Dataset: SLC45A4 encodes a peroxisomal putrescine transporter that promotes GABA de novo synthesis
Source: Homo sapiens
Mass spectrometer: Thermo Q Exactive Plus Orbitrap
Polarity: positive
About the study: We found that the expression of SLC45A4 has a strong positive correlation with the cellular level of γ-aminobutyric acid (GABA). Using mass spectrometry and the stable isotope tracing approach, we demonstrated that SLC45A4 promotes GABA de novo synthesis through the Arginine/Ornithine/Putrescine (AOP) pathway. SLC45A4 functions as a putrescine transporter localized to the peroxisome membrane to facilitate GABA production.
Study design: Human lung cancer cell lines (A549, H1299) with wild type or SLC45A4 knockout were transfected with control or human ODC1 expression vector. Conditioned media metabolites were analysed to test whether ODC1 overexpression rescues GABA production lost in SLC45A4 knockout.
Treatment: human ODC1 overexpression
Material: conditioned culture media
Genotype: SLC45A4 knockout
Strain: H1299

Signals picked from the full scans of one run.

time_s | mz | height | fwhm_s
399 | 135.048 | 1.2e5 | 8
400 | 203.934 | 1.3e5 | 73
401 | 166.055 | 4.7e4 | 13
402 | 121.072 | 6.2e4 | 9
403 | 147.171 | 6.0e4 | 11
403 | 247.885 | 5.6e4 | 28
403 | 178.994 | 4.8e4 | 34
404 | 176.997 | 2.6e5 | 40
404 | 182.139 | 4.6e4 | 52
405 | 111.067 | 6.2e4 | 38
405 | 203.996 | 4.8e4 | 34
406 | 101.072 | 1.8e5 | 30
406 | 181.134 | 4.7e4 | 7
406 | 166.055 | 4.6e4 | 6
406 | 591.939 | 1.1e5 | 35
407 | 265.177 | 2.3e5 | 39
407 | 231.084 | 2.0e5 | 51
407 | 166.052 | 9.9e4 | 39
407 | 223.059 | 4.4e4 | 27
408 | 127.123 | 1.1e5 | 45
408 | 146.093 | 9.5e4 | 28
408 | 225.072 | 1.4e5 | 38
408 | 100.088 | 1.2e5 | 47
408 | 437.291 | 4.6e4 | 11
408 | 389.258 | 4.5e4 | 25
409 | 129.077 | 1.8e5 | 30
409 | 204.994 | 8.1e4 | 42
409 | 125.083 | 5.3e4 | 17
409 | 242.023 | 4.7e4 | 32
409 | 207.159 | 4.7e4 | 24
409 | 222.113 | 4.4e4 | 56
409 | 242.053 | 7.0e4 | 37
409 | 158.013 | 5.1e4 | 35
409 | 394.354 | 4.4e4 | 36
410 | 145.097 | 4.9e4 | 33
410 | 302.197 | 4.7e4 | 25
410 | 141.984 | 1.1e5 | 39
410 | 157.170 | 9.2e4 | 44
410 | 145.134 | 6.1e4 | 35
410 | 76.076 | 5.2e4 | 56
411 | 159.970 | 8.2e4 | 42
411 | 260.045 | 4.7e4 | 35
412 | 230.140 | 4.4e4 | 67
413 | 194.103 | 2.4e5 | 19
413 | 176.092 | 6.8e4 | 12
413 | 206.078 | 1.1e5 | 37
413 | 185.022 | 7.7e4 | 38
413 | 557.916 | 4.7e4 | 8
413 | 322.213 | 4.5e4 | 8
414 | 106.087 | 2.6e5 | 29
414 | 167.049 | 1.2e5 | 39
414 | 164.079 | 5.7e4 | 115
414 | 138.030 | 4.5e4 | 6
415 | 184.046 | 1.1e5 | 43
415 | 125.071 | 1.8e5 | 729
415 | 550.914 | 6.5e4 | 18
415 | 244.264 | 5.7e4 | 131
415 | 157.975 | 1.9e5 | 43
415 | 597.913 | 1.3e5 | 7
415 | 240.028 | 1.2e5 | 42
415 | 576.911 | 1.1e5 | 9
415 | 199.039 | 9.5e4 | 36
415 | 595.934 | 9.2e4 | 8
415 | 619.883 | 7.9e4 | 11
415 | 574.912 | 7.7e4 | 15
415 | 256.024 | 7.1e4 | 17
415 | 567.942 | 6.6e4 | 11
415 | 218.034 | 6.1e4 | 24
415 | 262.113 | 6.0e4 | 53
415 | 556.886 | 4.9e4 | 8
415 | 183.062 | 4.9e4 | 30
415 | 385.210 | 4.8e4 | 36
416 | 614.940 | 1.9e5 | 9
416 | 535.884 | 1.6e5 | 10
416 | 201.997 | 6.4e4 | 40
416 | 117.030 | 4.9e4 | 81
416 | 173.129 | 4.6e4 | 23
416 | 139.988 | 2.5e5 | 43
416 | 182.032 | 2.2e5 | 41
416 | 214.988 | 1.5e5 | 20
416 | 87.067 | 5.8e4 | 39
416 | 160.097 | 5.8e4 | 43
416 | 139.018 | 4.9e4 | 33
416 | 415.278 | 4.8e4 | 2
416 | 88.040 | 4.6e4 | 33
416 | 589.963 | 5.6e4 | 7
416 | 147.171 | 4.6e4 | 4
417 | 74.061 | 1.1e5 | 25
417 | 181.015 | 9.6e4 | 41
417 | 164.030 | 8.0e4 | 19
417 | 495.869 | 5.7e4 | 5
417 | 284.186 | 5.5e4 | 39
417 | 168.077 | 4.9e4 | 13
417 | 586.964 | 4.8e4 | 7
417 | 362.226 | 2.3e5 | 132
417 | 573.912 | 1.2e5 | 11
417 | 579.909 | 9.1e4 | 11
417 | 610.933 | 7.3e4 | 42
417 | 256.015 | 6.9e4 | 19
417 | 512.896 | 6.8e4 | 8
417 | 165.076 | 5.4e4 | 9
417 | 317.209 | 4.8e4 | 33
418 | 245.114 | 8.6e4 | 8
418 | 399.179 | 5.9e4 | 29
418 | 202.144 | 4.7e4 | 53
418 | 139.050 | 2.3e5 | 51
418 | 142.134 | 9.8e4 | 32
418 | 266.175 | 4.6e4 | 31
418 | 182.103 | 1.0e5 | 14
418 | 85.040 | 4.9e4 | 9
418 | 128.071 | 4.6e4 | 18
418 | 114.067 | 4.4e4 | 28
419 | 115.062 | 9.6e4 | 42
419 | 250.995 | 6.6e4 | 29
419 | 380.255 | 5.8e4 | 108
419 | 229.987 | 5.7e4 | 7
420 | 227.992 | 1.3e5 | 9
420 | 141.066 | 6.6e4 | 67
421 | 210.019 | 5.4e4 | 8
421 | 155.965 | 5.4e4 | 7
421 | 264.254 | 4.4e4 | 15
421 | 149.060 | 1.9e5 | 139
421 | 126.067 | 5.1e4 | 38
422 | 89.055 | 4.8e4 | 33
423 | 139.087 | 5.0e4 | 121
423 | 157.050 | 5.4e4 | 139
425 | 247.885 | 4.4e4 | 25
425 | 130.061 | 1.2e5 | 42
426 | 197.090 | 8.4e4 | 43
426 | 200.969 | 5.9e4 | 28
428 | 186.953 | 5.5e4 | 27
428 | 158.068 | 4.9e4 | 30
429 | 278.132 | 4.4e4 | 36
429 | 208.935 | 9.1e4 | 29
430 | 347.095 | 1.8e5 | 7
430 | 369.077 | 7.9e4 | 7
431 | 76.040 | 8.5e4 | 14
431 | 234.170 | 1.2e5 | 39
432 | 178.987 | 8.6e4 | 37
432 | 230.917 | 5.3e4 | 28
432 | 180.049 | 5.2e4 | 39
432 | 284.135 | 4.6e4 | 8
433 | 650.397 | 4.4e4 | 13
433 | 207.018 | 8.7e4 | 34
435 | 249.050 | 1.4e5 | 32
435 | 247.034 | 8.4e4 | 31
436 | 214.984 | 8.8e4 | 26
437 | 360.151 | 1.6e5 | 8
438 | 254.005 | 1.8e5 | 33
438 | 264.061 | 8.1e4 | 43
438 | 233.005 | 4.7e4 | 26
440 | 232.023 | 6.2e4 | 31
444 | 227.068 | 1.4e5 | 113
444 | 269.016 | 1.4e5 | 35
445 | 178.023 | 5.3e4 | 36
445 | 194.154 | 6.0e4 | 127
446 | 330.958 | 7.6e4 | 20
446 | 296.101 | 5.8e4 | 99
446 | 82.053 | 5.3e4 | 145
447 | 350.045 | 4.9e4 | 10
447 | 420.280 | 1.0e5 | 113
447 | 264.145 | 5.0e4 | 108
447 | 181.134 | 4.8e4 | 42
448 | 180.087 | 4.6e4 | 32
448 | 147.135 | 1.2e5 | 2
448 | 274.274 | 8.3e4 | 363
448 | 287.100 | 5.4e4 | 85
448 | 153.077 | 5.2e4 | 10
448 | 196.155 | 5.0e4 | 164
448 | 147.019 | 1.6e5 | 3
448 | 203.223 | 8.8e4 | 19
449 | 213.023 | 4.4e4 | 7
449 | 147.133 | 1.8e5 | 2
449 | 153.103 | 5.3e4 | 268
449 | 355.233 | 4.9e4 | 15
449 | 188.036 | 1.1e5 | 12
449 | 310.222 | 7.1e4 | 362
449 | 129.066 | 5.9e4 | 13
449 | 166.098 | 5.6e4 | 406
449 | 179.118 | 5.4e4 | 46
449 | 379.032 | 4.7e4 | 9
450 | 253.045 | 7.7e4 | 74
450 | 584.357 | 6.4e4 | 32
450 | 342.213 | 4.6e4 | 34
450 | 246.976 | 4.5e4 | 13
450 | 93.022 | 4.4e4 | 4
450 | 147.021 | 2.0e5 | 3
450 | 335.182 | 8.2e4 | 125
450 | 505.161 | 5.2e4 | 5
450 | 393.265 | 4.7e4 | 15
450 | 85.048 | 2.4e5 | 12
450 | 337.109 | 2.0e5 | 6
450 | 459.017 | 1.1e5 | 11
450 | 354.114 | 9.7e4 | 10
450 | 399.178 | 7.7e4 | 18
450 | 252.171 | 6.4e4 | 17
450 | 135.176 | 5.0e4 | 25
451 | 315.128 | 8.9e4 | 6
451 | 393.104 | 6.6e4 | 15
451 | 331.093 | 6.2e4 | 10
451 | 220.118 | 4.6e4 | 4
451 | 192.044 | 8.9e4 | 12
451 | 207.014 | 8.3e4 | 10
451 | 116.082 | 5.2e4 | 13
451 | 481.318 | 4.9e4 | 4
451 | 158.068 | 4.5e4 | 8
452 | 152.032 | 2.1e5 | 12
452 | 359.092 | 1.9e5 | 11
452 | 205.130 | 1.5e5 | 10
452 | 131.047 | 9.6e4 | 12
452 | 564.360 | 5.0e4 | 14
452 | 140.057 | 4.9e4 | 27
452 | 293.146 | 4.9e4 | 5
452 | 227.089 | 4.7e4 | 30
452 | 235.154 | 4.6e4 | 64
452 | 146.118 | 1.4e5 | 11
452 | 155.118 | 6.0e4 | 166
452 | 229.203 | 5.3e4 | 8
452 | 115.076 | 4.6e4 | 43
452 | 437.035 | 1.6e5 | 11
453 | 371.048 | 8.9e4 | 10
453 | 540.331 | 6.5e4 | 21
453 | 268.984 | 5.3e4 | 12
453 | 252.096 | 5.8e4 | 6
453 | 680.444 | 5.2e4 | 13
453 | 170.056 | 5.2e4 | 11
453 | 460.276 | 5.1e4 | 12
453 | 349.066 | 4.9e4 | 9
453 | 275.111 | 4.5e4 | 4
453 | 155.076 | 5.3e4 | 141
453 | 342.239 | 4.4e4 | 3
454 | 288.290 | 2.2e5 | 544
454 | 130.003 | 7.2e4 | 14
454 | 273.044 | 5.9e4 | 17
454 | 131.056 | 5.8e4 | 6
454 | 438.380 | 5.4e4 | 126
454 | 628.383 | 5.2e4 | 60
454 | 350.327 | 4.8e4 | 96
454 | 240.028 | 4.4e4 | 7
454 | 138.066 | 4.8e4 | 116
454 | 378.093 | 6.4e4 | 16
455 | 302.197 | 4.8e4 | 41
455 | 323.197 | 4.7e4 | 4
455 | 263.018 | 6.1e4 | 16
455 | 394.354 | 5.1e4 | 92
455 | 241.148 | 4.9e4 | 60
455 | 205.147 | 4.4e4 | 4
456 | 203.092 | 4.6e4 | 43
457 | 217.107 | 9.9e4 | 2
458 | 276.018 | 4.7e4 | 5
458 | 289.293 | 4.5e4 | 13
458 | 256.155 | 4.5e4 | 6
458 | 386.239 | 4.4e4 | 9
461 | 179.118 | 4.5e4 | 51
462 | 147.021 | 5.8e4 | 3
462 | 106.050 | 2.1e5 | 18
463 | 402.118 | 4.4e4 | 74
465 | 160.062 | 5.3e4 | 87
465 | 225.149 | 4.8e4 | 9
468 | 168.077 | 4.9e4 | 35
470 | 88.040 | 7.0e4 | 35
471 | 276.950 | 7.2e4 | 21
473 | 259.105 | 4.4e4 | 53
473 | 116.035 | 9.3e4 | 22
475 | 163.983 | 5.1e4 | 82
477 | 182.978 | 2.5e5 | 132
479 | 258.111 | 2.0e5 | 9
480 | 242.079 | 2.1e5 | 125
486 | 269.016 | 1.4e5 | 69
486 | 233.005 | 5.3e4 | 52
486 | 225.052 | 1.5e5 | 122
486 | 182.124 | 1.3e5 | 12
491 | 230.989 | 1.3e5 | 69
491 | 289.293 | 4.6e4 | 41
492 | 232.023 | 5.6e4 | 67
492 | 209.173 | 5.2e4 | 96
493 | 385.279 | 4.6e4 | 7
493 | 338.108 | 4.8e4 | 65
495 | 197.968 | 4.8e4 | 65
496 | 241.116 | 5.2e4 | 105
497 | 481.318 | 5.1e4 | 23
498 | 562.344 | 8.8e4 | 27
498 | 564.360 | 5.1e4 | 85
498 | 395.240 | 4.7e4 | 22
498 | 694.423 | 4.5e4 | 10
500 | 650.397 | 5.9e4 | 26
500 | 370.244 | 4.5e4 | 4
501 | 130.159 | 1.2e5 | 400
502 | 606.370 | 9.2e4 | 24
502 | 177.039 | 8.5e4 | 107
502 | 628.384 | 7.1e4 | 22
502 | 496.305 | 6.1e4 | 17
502 | 220.045 | 4.7e4 | 12
502 | 205.034 | 6.0e4 | 124
502 | 322.213 | 4.7e4 | 31
503 | 584.357 | 7.8e4 | 24
503 | 540.331 | 7.2e4 | 19
503 | 606.872 | 4.8e4 | 13
503 | 226.165 | 4.6e4 | 64
503 | 323.197 | 4.7e4 | 37
503 | 672.410 | 4.8e4 | 17
504 | 518.318 | 8.8e4 | 32
505 | 203.223 | 1.0e5 | 10
505 | 319.040 | 1.1e5 | 9
506 | 147.163 | 8.6e4 | 61
506 | 178.059 | 4.6e4 | 36
507 | 429.276 | 5.2e4 | 8
507 | 451.289 | 4.5e4 | 8
507 | 110.072 | 1.0e5 | 84
509 | 591.938 | 6.1e4 | 3
509 | 284.814 | 6.1e4 | 17
509 | 275.111 | 5.3e4 | 80
510 | 241.148 | 4.5e4 | 76
510 | 116.090 | 5.6e4 | 137
510 | 309.218 | 5.4e4 | 176
510 | 240.028 | 4.5e4 | 44
510 | 473.302 | 4.4e4 | 14
511 | 203.934 | 1.2e5 | 97
511 | 163.907 | 5.5e4 | 86
511 | 239.978 | 4.6e4 | 31
512 | 185.165 | 5.3e4 | 156
512 | 184.889 | 9.8e4 | 37
512 | 167.049 | 6.3e4 | 65
513 | 178.881 | 4.4e4 | 68
516 | 200.034 | 5.0e4 | 36
516 | 372.260 | 4.4e4 | 12
520 | 119.086 | 4.4e4 | 104
521 | 186.953 | 5.3e4 | 37
521 | 200.969 | 4.9e4 | 65
521 | 166.052 | 4.9e4 | 62
522 | 182.139 | 4.5e4 | 111
522 | 208.935 | 7.9e4 | 111
522 | 202.001 | 5.0e4 | 102
522 | 145.134 | 4.4e4 | 70
523 | 72.082 | 5.2e4 | 63
523 | 158.165 | 4.5e4 | 62
524 | 135.177 | 7.8e4 | 60
524 | 153.209 | 7.1e4 | 60
524 | 446.260 | 5.1e4 | 31
524 | 401.208 | 1.5e5 | 125
525 | 184.046 | 5.0e4 | 55
525 | 361.060 | 7.6e4 | 5
525 | 140.057 | 5.1e4 | 13
525 | 313.932 | 1.2e5 | 9
525 | 117.066 | 5.9e4 | 228
526 | 171.077 | 6.6e4 | 9
526 | 111.017 | 6.0e4 | 82
526 | 157.080 | 5.2e4 | 43
526 | 584.357 | 4.8e4 | 21
527 | 142.134 | 7.2e4 | 64
527 | 119.086 | 5.3e4 | 14
527 | 265.177 | 1.4e5 | 75
527 | 214.007 | 1.3e5 | 8
527 | 291.950 | 1.1e5 | 7
528 | 248.170 | 6.2e4 | 124
528 | 150.113 | 4.4e4 | 26
533 | 200.023 | 2.5e5 | 62
533 | 650.396 | 4.7e4 | 11
534 | 199.991 | 5.1e4 | 13
535 | 225.073 | 7.6e4 | 74
537 | 178.009 | 1.6e5 | 17
537 | 241.050 | 2.0e5 | 62
538 | 100.051 | 7.0e4 | 578
538 | 206.078 | 4.9e4 | 65
539 | 222.005 | 1.8e5 | 69
539 | 284.815 | 4.6e4 | 38
539 | 239.978 | 5.3e4 | 30
539 | 134.118 | 5.2e4 | 78
542 | 181.015 | 4.6e4 | 108
543 | 355.012 | 5.2e4 | 5
544 | 280.954 | 8.2e4 | 68
545 | 87.067 | 6.0e4 | 75
548 | 93.022 | 4.6e4 | 89
549 | 262.982 | 8.3e4 | 38
549 | 76.076 | 4.5e4 | 67
551 | 180.979 | 4.7e4 | 59
553 | 186.996 | 6.5e4 | 79
553 | 144.928 | 6.3e4 | 79
554 | 75.101 | 5.0e4 | 71
554 | 481.318 | 4.6e4 | 15
555 | 267.144 | 5.2e4 | 86
558 | 399.179 | 5.5e4 | 34
561 | 224.150 | 4.9e4 | 78
562 | 178.023 | 7.0e4 | 77
562 | 342.177 | 4.9e4 | 16
562 | 139.087 | 4.6e4 | 52
562 | 385.210 | 4.4e4 | 9
562 | 189.074 | 1.9e5 | 49
562 | 111.056 | 2.4e5 | 220
562 | 142.948 | 5.5e4 | 58
563 | 157.080 | 4.7e4 | 28
563 | 337.105 | 2.5e5 | 114
563 | 199.999 | 8.5e4 | 13
563 | 99.045 | 5.0e4 | 109
563 | 254.980 | 4.5e4 | 16
564 | 155.076 | 4.9e4 | 23
565 | 89.055 | 5.3e4 | 116
565 | 187.058 | 1.9e5 | 36
566 | 153.077 | 5.0e4 | 69
566 | 139.062 | 9.6e4 | 566
